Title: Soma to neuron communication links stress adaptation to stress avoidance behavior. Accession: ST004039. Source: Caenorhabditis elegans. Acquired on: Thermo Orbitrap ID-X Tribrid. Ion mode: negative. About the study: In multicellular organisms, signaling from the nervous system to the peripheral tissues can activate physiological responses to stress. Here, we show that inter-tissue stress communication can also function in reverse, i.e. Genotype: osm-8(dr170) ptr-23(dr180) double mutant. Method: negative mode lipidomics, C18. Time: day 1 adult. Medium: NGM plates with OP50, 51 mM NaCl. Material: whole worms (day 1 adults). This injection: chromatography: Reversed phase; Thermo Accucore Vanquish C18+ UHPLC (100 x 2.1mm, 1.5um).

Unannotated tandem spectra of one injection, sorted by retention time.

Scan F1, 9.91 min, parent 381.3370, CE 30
123.813 155
381.332 999

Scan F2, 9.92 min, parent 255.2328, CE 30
87.009 7
255.233 999

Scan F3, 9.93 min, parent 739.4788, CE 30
265.217 999
285.838 482
288.294 731
411.124 564

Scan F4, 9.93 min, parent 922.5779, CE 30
120.487 102
141.017 999
147.780 103
475.232 104

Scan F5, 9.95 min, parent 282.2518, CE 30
81.034 71
83.050 59
86.109 68
99.045 69
203.235 61
282.252 999

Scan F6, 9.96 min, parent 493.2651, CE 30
59.014 999
68.024 370
97.066 449
178.003 350
319.992 363

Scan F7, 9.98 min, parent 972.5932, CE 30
141.017 999
151.077 66
366.773 69
786.238 73
903.508 80

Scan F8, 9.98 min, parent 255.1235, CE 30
92.864 513
255.124 999

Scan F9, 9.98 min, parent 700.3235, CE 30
83.427 738
115.952 840
176.897 999
337.388 899

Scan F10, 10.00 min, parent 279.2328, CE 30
111.106 91
279.233 999

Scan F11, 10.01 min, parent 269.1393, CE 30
72.993 999

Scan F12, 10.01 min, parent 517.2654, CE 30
59.014 999
87.071 293
97.951 306
99.046 459
175.927 294
372.392 293
407.339 367

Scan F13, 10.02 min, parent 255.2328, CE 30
87.009 8
255.232 999

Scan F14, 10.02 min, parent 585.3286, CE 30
159.085 999
160.087 26

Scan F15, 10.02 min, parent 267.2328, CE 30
63.492 61
267.233 999

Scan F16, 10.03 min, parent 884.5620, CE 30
141.017 999
239.738 51
601.180 56
786.466 59

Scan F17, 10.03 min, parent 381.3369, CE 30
69.598 144
101.253 150
138.403 148
153.868 140
342.359 160
381.335 999

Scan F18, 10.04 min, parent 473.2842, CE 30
58.499 74
58.876 70
59.014 356
73.333 72
82.813 64
106.302 74
110.500 67
159.837 69
473.282 999

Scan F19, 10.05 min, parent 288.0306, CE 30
59.014 999
185.963 37
203.973 100
219.805 20
227.973 131
228.981 38

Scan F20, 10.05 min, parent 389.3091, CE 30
59.014 999
59.039 51
113.957 51
310.883 66

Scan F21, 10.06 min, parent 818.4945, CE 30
123.020 51
128.067 51
223.915 57
255.232 575
257.226 256
301.217 999
375.289 60
434.274 59
435.796 50
736.495 239

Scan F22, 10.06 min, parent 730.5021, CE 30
86.113 48
127.041 55
169.023 65
239.200 77
253.218 187
254.222 180
255.232 290
267.233 999
268.237 202
279.238 86
281.249 119
282.254 150
380.719 62
445.997 59
616.687 64

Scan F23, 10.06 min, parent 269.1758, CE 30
177.042 364
269.177 999

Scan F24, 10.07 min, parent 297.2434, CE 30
59.014 46
297.243 999

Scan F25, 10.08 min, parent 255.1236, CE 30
97.065 734
255.124 999

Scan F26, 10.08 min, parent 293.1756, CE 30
52.890 417
53.246 421
89.188 425
193.160 999
249.186 762
293.178 693

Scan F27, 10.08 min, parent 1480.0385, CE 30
212.180 39
255.233 519
257.229 143
301.217 999
452.280 100
733.512 45
736.493 422

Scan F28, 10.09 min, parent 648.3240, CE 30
224.176 999
618.181 793

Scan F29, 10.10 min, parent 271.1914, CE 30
73.029 478
271.193 999

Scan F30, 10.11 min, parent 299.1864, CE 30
56.924 366
59.014 718
87.009 425
125.061 452
125.973 348
237.108 332
299.189 999

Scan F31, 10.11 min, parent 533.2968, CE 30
59.014 999
59.034 510
113.060 726
165.928 635
243.148 602
289.742 589
303.974 586

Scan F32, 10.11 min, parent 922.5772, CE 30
141.017 999
153.429 93
812.251 112

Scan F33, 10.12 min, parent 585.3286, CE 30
159.085 999
160.087 28

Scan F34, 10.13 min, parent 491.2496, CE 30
57.035 332
59.014 999
169.883 384
477.195 448

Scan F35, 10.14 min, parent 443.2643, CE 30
59.014 999
61.030 294
203.789 261
256.751 238
359.156 778
427.216 331

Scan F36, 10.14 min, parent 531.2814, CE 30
59.014 999
95.301 380
140.500 357
148.577 375
449.767 344
461.966 353

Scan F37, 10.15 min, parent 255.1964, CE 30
255.197 129
255.232 999
255.260 15

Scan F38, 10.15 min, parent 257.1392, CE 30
59.014 290
81.970 243
87.009 496
213.113 402
257.141 999

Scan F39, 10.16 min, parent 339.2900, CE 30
161.639 999
188.387 972

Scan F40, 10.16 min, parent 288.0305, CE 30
59.014 999
86.046 26
113.102 26
185.964 53
203.974 87
227.973 158

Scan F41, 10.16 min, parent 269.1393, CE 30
72.993 999

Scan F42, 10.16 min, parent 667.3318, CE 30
159.085 999
241.088 369
550.484 128
607.311 928

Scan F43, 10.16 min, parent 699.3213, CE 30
98.973 102
112.985 999
176.891 102

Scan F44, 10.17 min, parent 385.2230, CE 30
59.014 999
137.902 305
166.211 278

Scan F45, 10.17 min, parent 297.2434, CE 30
97.066 44
297.243 999

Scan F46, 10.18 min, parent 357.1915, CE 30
59.014 999
87.009 824
138.110 311
143.071 428
205.247 341
357.189 799

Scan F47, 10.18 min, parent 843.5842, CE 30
93.881 127
257.228 203
277.216 642
278.221 821
279.225 511
281.248 816
282.253 321
283.256 258
301.217 999
478.299 129
510.875 119
762.510 266
769.552 379

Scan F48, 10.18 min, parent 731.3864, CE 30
87.009 566
127.041 144
145.051 999
628.346 134

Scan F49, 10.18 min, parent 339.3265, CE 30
79.314 924
128.718 999
295.900 989

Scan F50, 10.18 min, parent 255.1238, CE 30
87.009 932
255.124 999

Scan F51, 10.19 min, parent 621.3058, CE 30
76.499 948
177.628 999
474.888 975

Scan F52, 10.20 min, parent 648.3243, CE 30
168.821 746
175.964 899
207.251 861
247.034 814
364.090 999

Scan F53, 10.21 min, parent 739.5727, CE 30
105.945 193
111.045 520
156.895 168
279.233 999
280.237 737
281.251 237
394.351 171
473.810 184
495.522 198
625.577 319
693.697 205

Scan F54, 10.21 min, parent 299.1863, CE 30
59.014 999
63.005 311
87.009 516
97.066 404
113.061 323
196.015 342
299.189 934

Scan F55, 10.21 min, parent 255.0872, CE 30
255.125 9
255.197 132
255.232 999
255.260 15

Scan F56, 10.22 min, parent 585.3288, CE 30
159.085 999
160.087 28

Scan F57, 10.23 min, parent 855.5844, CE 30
127.884 159
169.953 183
192.239 182
257.227 274
259.091 211
267.233 220
268.236 301
269.249 387
270.253 502
271.255 376
276.206 252
301.218 665
302.220 999
303.227 750
304.235 539
305.241 463
781.549 716
839.333 199

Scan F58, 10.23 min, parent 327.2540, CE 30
59.014 734
144.899 229
268.335 208
309.245 317
327.257 999

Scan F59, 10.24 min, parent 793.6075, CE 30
117.878 61
168.043 342
200.841 64
224.069 81
229.282 59
267.236 63
279.233 790
280.237 554
301.217 89
305.249 999
305.289 96
306.252 855
307.257 73
719.572 532

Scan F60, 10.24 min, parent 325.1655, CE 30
281.213 999

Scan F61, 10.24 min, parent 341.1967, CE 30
59.014 999
87.008 672
213.039 466
296.088 442
341.192 716

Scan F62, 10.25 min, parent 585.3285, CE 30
159.085 999
160.087 262
161.081 177

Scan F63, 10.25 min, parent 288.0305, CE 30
59.014 999
185.963 50
203.973 119
227.973 145
228.981 42

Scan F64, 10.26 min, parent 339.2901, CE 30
140.090 68
234.934 77
339.288 999

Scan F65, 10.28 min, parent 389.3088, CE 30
55.952 57
59.014 999
66.931 59
148.152 56

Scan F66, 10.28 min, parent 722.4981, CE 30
100.140 999
107.401 964
158.665 932
267.247 968

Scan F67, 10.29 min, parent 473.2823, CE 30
59.014 370
87.009 106
143.072 72
473.281 999

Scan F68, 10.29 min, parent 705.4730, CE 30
77.839 824
150.631 999
421.535 860

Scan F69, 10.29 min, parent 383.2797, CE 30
60.403 327
89.161 349
149.007 276
199.225 282
383.283 999

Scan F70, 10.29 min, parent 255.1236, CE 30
255.089 7
255.124 13
255.160 16
255.197 126
255.232 999
255.260 14

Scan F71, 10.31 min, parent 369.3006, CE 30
59.014 303
75.887 175
87.045 184
369.305 999

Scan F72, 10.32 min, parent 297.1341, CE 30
215.096 999

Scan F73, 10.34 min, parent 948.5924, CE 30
100.501 47
141.017 999

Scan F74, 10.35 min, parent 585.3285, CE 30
159.085 999
160.087 29
